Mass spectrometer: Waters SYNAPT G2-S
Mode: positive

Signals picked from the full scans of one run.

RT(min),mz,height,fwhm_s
10.57,859.712,5.2e2,34
10.57,964.760,4.6e2,20
10.57,817.637,3.9e2,11
10.57,393.300,3.5e2,16
10.57,291.141,3.3e2,18
10.57,801.637,3.0e2,69
10.57,815.608,2.8e2,10
10.57,744.552,2.8e2,11
10.58,542.565,6.6e2,4
10.58,689.483,6.3e2,8
10.58,732.520,5.1e2,9
10.58,876.796,4.1e2,36
10.58,825.690,3.0e2,12
10.58,733.507,2.8e2,13
10.60,841.656,4.4e2,18
10.60,434.359,4.4e2,6
10.60,872.722,4.1e2,16
10.60,658.508,3.5e2,12
10.60,856.733,3.5e2,18
10.60,717.568,3.1e2,4
10.60,761.597,3.1e2,7
10.60,313.184,3.0e2,19
10.60,731.519,2.9e2,14
10.60,810.603,2.8e2,10
10.62,610.183,4.1e3,8
10.62,645.461,6.3e2,19
10.62,845.705,5.7e2,11
10.62,917.698,5.0e2,17
10.62,335.167,3.2e2,26
10.62,952.728,3.0e2,6
10.62,637.465,2.8e2,11
10.63,684.560,1.2e3,4
10.63,847.552,1.1e3,8
10.63,698.591,4.6e2,33
10.63,895.713,3.9e2,33
10.63,523.337,3.8e2,8
10.63,301.076,3.6e2,20
10.63,526.431,3.1e2,14
10.63,627.429,3.1e2,61
10.63,706.511,2.9e2,10
10.63,704.544,2.9e2,6
10.65,640.534,9.1e2,3
10.65,891.583,7.6e2,10
10.65,850.784,6.5e2,18
10.65,565.566,6.1e2,9
10.65,831.576,4.2e2,11
10.65,898.784,3.8e2,20
10.65,584.472,3.5e2,9
10.65,867.687,2.8e2,15
10.65,712.607,2.8e2,22
10.67,804.524,6.3e2,3
10.67,815.705,3.9e2,31
10.67,788.552,3.0e2,6
10.67,228.204,3.0e2,27
10.67,144.982,3.0e2,9
10.67,729.561,2.9e2,23
10.69,963.707,2.4e3,4
10.69,489.206,5.7e2,8
10.69,621.358,4.3e2,39
10.69,785.604,3.7e2,14
10.69,816.650,3.4e2,22
10.69,483.219,2.8e2,8
10.70,635.488,2.3e3,11
10.70,817.666,8.1e2,49
10.70,603.524,5.0e2,16
10.70,587.547,4.8e2,14
10.70,864.584,4.0e2,13
10.70,702.536,3.5e2,17
10.70,846.750,2.9e2,5
10.72,803.526,1.3e3,10
10.72,719.521,8.0e2,20
10.72,471.287,6.5e2,23
10.72,703.544,5.9e2,21
10.72,857.714,4.5e2,8
10.72,638.485,4.3e2,11
10.72,919.697,3.7e2,5
10.72,646.461,3.0e2,6
10.74,787.556,6.9e2,7
10.74,733.534,5.2e2,16
10.74,745.540,4.4e2,43
10.75,759.500,1.8e3,9
10.75,743.526,9.7e2,7
10.75,919.707,4.7e2,55
10.75,714.587,4.2e2,15
10.75,776.544,4.2e2,13
10.75,614.482,3.6e2,31
10.75,731.524,3.3e2,8
10.75,692.490,3.2e2,10
10.75,859.698,3.0e2,15
10.75,334.338,2.8e2,14
10.78,455.313,9.9e2,15
10.78,825.773,8.0e2,7
10.78,859.715,7.0e2,10
10.78,385.275,6.2e2,5
10.78,818.668,5.7e2,10
10.78,811.757,5.1e2,9
10.78,834.752,5.0e2,6
10.78,902.812,4.7e2,19
10.78,857.697,4.5e2,11
10.78,677.515,4.4e2,14
10.78,896.771,4.2e2,25
10.78,900.798,4.2e2,14
10.78,758.225,4.2e2,15
10.78,733.546,4.1e2,21
10.78,722.551,3.5e2,8
10.78,775.616,3.5e2,16
10.78,851.790,3.3e2,10
10.78,801.698,3.2e2,21
10.78,728.605,3.2e2,11
10.78,539.384,3.1e2,16
10.80,699.500,1.3e3,9
10.80,717.480,5.8e2,8
10.80,884.542,5.4e2,7
10.80,833.239,4.5e2,14
10.80,787.624,3.5e2,26
10.80,828.636,3.3e2,6
10.80,734.542,3.3e2,15
10.82,506.311,4.1e2,15
10.82,830.725,3.0e2,4
10.83,841.666,4.9e2,63
10.83,820.736,4.6e2,31
10.83,726.544,4.3e2,10
10.83,872.711,3.3e2,8
10.83,797.737,3.3e2,19
10.83,761.505,3.3e2,10
10.85,789.592,3.1e2,7
10.85,842.701,3.0e2,6
10.85,731.518,2.8e2,8
10.87,694.545,4.9e3,10
10.87,715.474,1.9e3,9
10.87,650.519,1.5e3,11
10.87,884.667,1.2e3,4
10.87,677.435,1.1e3,6
10.87,822.745,6.9e2,8
10.87,848.764,6.1e2,20
10.87,661.463,5.7e2,5
10.87,523.471,5.3e2,27
10.87,489.292,4.2e2,14
10.87,337.105,3.8e2,31
10.87,799.676,3.2e2,31
10.87,335.124,3.0e2,8
10.87,618.566,2.8e2,12
10.89,655.473,1.2e3,8
10.89,671.451,1.2e3,6
10.89,688.483,1.1e3,36
10.89,401.237,8.5e2,11
10.89,677.442,8.2e2,5
10.89,656.501,4.7e2,17
10.89,864.675,3.7e2,41
10.90,682.519,6.9e2,5
10.90,703.450,6.0e2,7
10.90,522.472,5.5e2,6
10.90,505.446,4.9e2,7
10.90,683.514,4.2e2,15
10.92,744.588,3.4e2,21
10.92,527.429,3.3e2,7
10.92,672.537,3.0e2,11
10.94,611.447,7.4e2,9
10.94,706.510,4.4e2,36
10.94,431.348,4.3e2,4
10.94,133.064,3.2e2,32
10.94,312.362,2.9e2,27
10.95,840.639,1.7e3,5
10.95,301.073,4.1e2,10
10.95,473.309,4.1e2,13
10.95,871.745,3.9e2,14
10.95,663.450,3.7e2,4
10.95,871.696,3.5e2,12
10.95,667.559,2.9e2,4
10.97,494.565,2.3e3,6
10.97,671.446,8.0e2,5
10.97,771.558,4.9e2,14
10.97,746.538,4.4e2,22
10.97,768.705,4.2e2,29
10.97,814.594,4.2e2,11
10.97,818.675,3.8e2,23
10.97,862.785,3.7e2,25
10.97,526.432,3.7e2,34
10.97,883.713,3.3e2,41
10.99,664.509,2.0e3,11
10.99,845.701,8.6e2,9
10.99,627.425,5.3e2,12
10.99,726.528,4.5e2,5
10.99,825.764,4.1e2,27
10.99,885.721,3.8e2,6
10.99,777.540,3.5e2,41
10.99,830.679,3.3e2,31
10.99,594.459,3.1e2,15
11.01,665.507,9.1e2,5
11.01,510.330,4.6e2,14
11.01,797.746,4.4e2,18
11.01,570.458,3.6e2,27
11.01,594.367,3.5e2,25
11.01,870.712,3.2e2,11
11.01,483.222,2.8e2,26
11.02,401.240,7.2e2,5
11.02,733.518,5.6e2,25
11.02,691.490,4.8e2,42
11.02,783.594,4.6e2,11
11.02,915.684,2.9e2,13
11.02,199.180,2.8e2,45
11.02,291.141,2.8e2,29
11.05,469.329,3.5e3,15
11.05,796.615,1.7e3,5
11.05,621.446,9.0e2,8
11.05,521.385,8.6e2,14
11.05,826.631,8.5e2,15
11.05,538.358,7.7e2,9
11.05,539.378,6.8e2,33
11.05,808.738,6.3e2,8
11.05,838.786,6.2e2,23
11.05,836.766,5.4e2,30
11.05,447.347,4.7e2,12
11.05,789.631,4.5e2,59
11.05,806.723,4.1e2,22
11.05,649.482,3.8e2,20
11.05,881.754,3.8e2,12
11.05,897.720,3.8e2,7
11.05,731.523,3.7e2,18
11.05,250.178,3.6e2,11
11.05,195.124,3.6e2,31
11.05,719.510,3.6e2,26
11.05,827.713,3.6e2,7
11.05,684.573,3.5e2,33
11.05,717.561,3.4e2,28
11.05,769.710,3.4e2,9
11.05,351.100,3.3e2,19
11.05,830.724,3.3e2,15
11.05,810.741,3.0e2,11
11.07,485.302,3.4e3,14
11.07,832.239,1.3e3,37
11.07,782.603,6.1e2,6
11.07,869.697,6.0e2,46
11.07,537.392,4.5e2,8
11.07,706.499,3.9e2,10
11.07,870.744,3.8e2,39
11.07,817.680,3.5e2,10
11.09,834.238,1.0e3,45
11.09,553.370,4.6e2,6
11.09,605.476,4.2e2,20
11.09,606.475,4.0e2,8
11.09,733.577,3.3e2,18
11.09,892.668,3.0e2,20
11.09,903.819,2.9e2,21
11.09,600.519,2.9e2,17
11.09,509.456,2.8e2,26
11.10,845.694,1.1e3,8
11.10,843.684,8.5e2,112
11.10,559.517,5.8e2,7
11.10,857.694,5.3e2,50
11.10,780.550,5.0e2,12
11.10,703.547,4.9e2,40
11.10,720.520,4.4e2,11
11.10,495.357,4.3e2,9
11.10,860.716,3.7e2,28
11.10,915.666,3.6e2,13
11.10,853.723,3.6e2,45
11.10,675.518,3.3e2,14
11.10,790.590,2.9e2,9
11.12,689.526,3.8e2,12
11.12,710.594,3.0e2,17
11.12,670.558,2.8e2,13
11.14,752.588,2.7e3,4
11.14,621.451,1.0e3,19
11.14,645.460,6.9e2,9
11.14,705.506,6.2e2,40
11.14,698.597,4.8e2,4
11.14,747.559,4.1e2,27
11.14,859.718,3.5e2,9
11.14,726.624,3.4e2,25
11.14,816.651,3.4e2,5
11.14,537.533,3.3e2,6
11.14,787.617,3.2e2,23
11.14,917.701,3.1e2,31
11.14,552.634,3.0e2,16
11.14,801.698,2.9e2,6
11.14,923.750,2.8e2,12
11.15,898.777,5.7e2,28
11.15,700.571,5.5e2,16
11.15,832.696,3.5e2,10
11.15,828.627,3.3e2,9
11.15,809.740,3.1e2,85
11.15,898.739,2.9e2,10
11.15,639.489,2.8e2,6
11.17,833.241,9.9e2,42
11.17,171.150,6.0e2,22
11.17,848.774,4.5e2,10
11.17,511.352,2.9e2,7
11.19,776.535,5.7e2,9
11.19,680.491,4.3e2,9
11.19,792.599,4.2e2,4
11.19,827.653,2.8e2,11
11.21,593.418,5.7e3,8
11.21,640.586,4.4e3,6
11.21,383.316,1.5e3,8
11.21,150.113,3.6e2,6
11.21,837.772,3.4e2,5
11.21,845.681,2.9e2,7
11.22,577.442,2.9e3,9
11.22,572.488,1.9e3,9
11.22,448.376,7.5e2,6
11.22,813.633,3.5e2,47
11.22,783.727,2.8e2,10
11.24,626.660,3.8e3,11
11.24,708.561,1.9e3,4
11.24,464.350,7.2e2,5
11.24,551.329,5.6e2,10
11.24,601.434,5.5e2,61
11.24,843.704,4.2e2,11
11.24,689.538,4.1e2,14
11.24,820.657,3.5e2,31
11.24,552.506,2.9e2,25
11.26,721.506,1.3e3,9
11.26,680.481,1.1e3,6
11.26,747.550,5.6e2,12
11.26,493.355,4.3e2,9
11.26,495.267,4.0e2,6
11.26,667.601,3.9e2,16
11.26,273.167,3.0e2,14
11.26,577.521,2.9e2,7
11.26,828.648,2.9e2,18
11.27,607.390,1.1e3,12
11.27,732.504,8.8e2,10
11.27,449.361,8.2e2,5
11.27,736.540,4.6e2,8
11.27,580.513,4.4e2,8
11.29,820.634,8.4e2,13
11.29,610.576,8.2e2,6
11.29,611.581,5.3e2,7
11.29,850.771,4.2e2,11
11.29,335.168,3.8e2,28
11.29,830.668,3.5e2,31
11.29,313.185,3.4e2,15
11.29,280.097,3.4e2,131
11.29,337.274,3.3e2,12
11.29,788.577,2.8e2,8
11.32,831.679,1.0e3,11
11.32,732.512,9.5e2,51
11.32,666.602,8.8e2,20
11.32,551.502,6.3e2,72
11.32,577.329,6.0e2,12
11.32,870.650,5.8e2,7
11.32,731.488,5.8e2,10
11.32,920.741,5.6e2,18
11.32,240.232,4.8e2,56
11.32,708.516,4.6e2,8
11.32,550.339,4.4e2,12
11.32,635.493,4.1e2,18
11.32,815.712,4.1e2,25
11.32,766.689,3.9e2,17
11.32,351.141,3.9e2,69
11.32,773.559,3.8e2,11
11.32,839.654,3.7e2,75
11.32,823.762,3.6e2,10
11.32,701.532,3.4e2,10
11.32,862.779,3.4e2,7
11.32,900.793,3.2e2,8
11.32,896.777,3.1e2,10
11.32,678.511,3.0e2,8
11.32,482.404,3.0e2,19
11.32,678.480,2.9e2,14
11.32,677.476,2.8e2,13
11.34,693.530,1.7e3,11
11.34,566.390,5.3e2,22
11.34,301.075,4.8e2,41
11.34,858.703,4.5e2,14
11.34,801.637,4.2e2,17
11.34,806.722,3.9e2,9
11.34,748.553,3.8e2,22
11.35,664.534,1.8e3,4
11.35,556.404,1.0e3,136
11.35,921.730,5.2e2,12
11.35,439.194,4.5e2,13
11.35,831.666,4.5e2,5
11.35,734.525,4.2e2,10
11.35,849.772,4.1e2,76
11.35,804.654,3.5e2,12
11.35,859.723,3.4e2,15
11.35,702.537,3.3e2,30
11.35,683.512,3.3e2,19
11.35,898.737,3.1e2,5
11.35,733.504,2.8e2,16
11.37,820.621,9.8e2,41
11.37,583.403,4.3e2,28
11.37,732.528,3.6e2,11
11.37,821.741,3.1e2,47
11.39,694.030,1.6e3,11
11.39,517.333,5.0e2,99
11.39,820.559,3.3e2,18
11.39,670.558,3.0e2,12
11.41,485.302,3.1e3,5
11.41,469.328,2.6e3,4
11.41,814.570,8.0e2,9
11.41,876.802,4.6e2,19
11.41,793.593,4.4e2,14
11.41,910.716,3.9e2,11
11.41,821.643,3.5e2,15
11.41,827.655,3.5e2,13
11.42,920.726,4.7e2,24
11.42,792.596,4.7e2,7
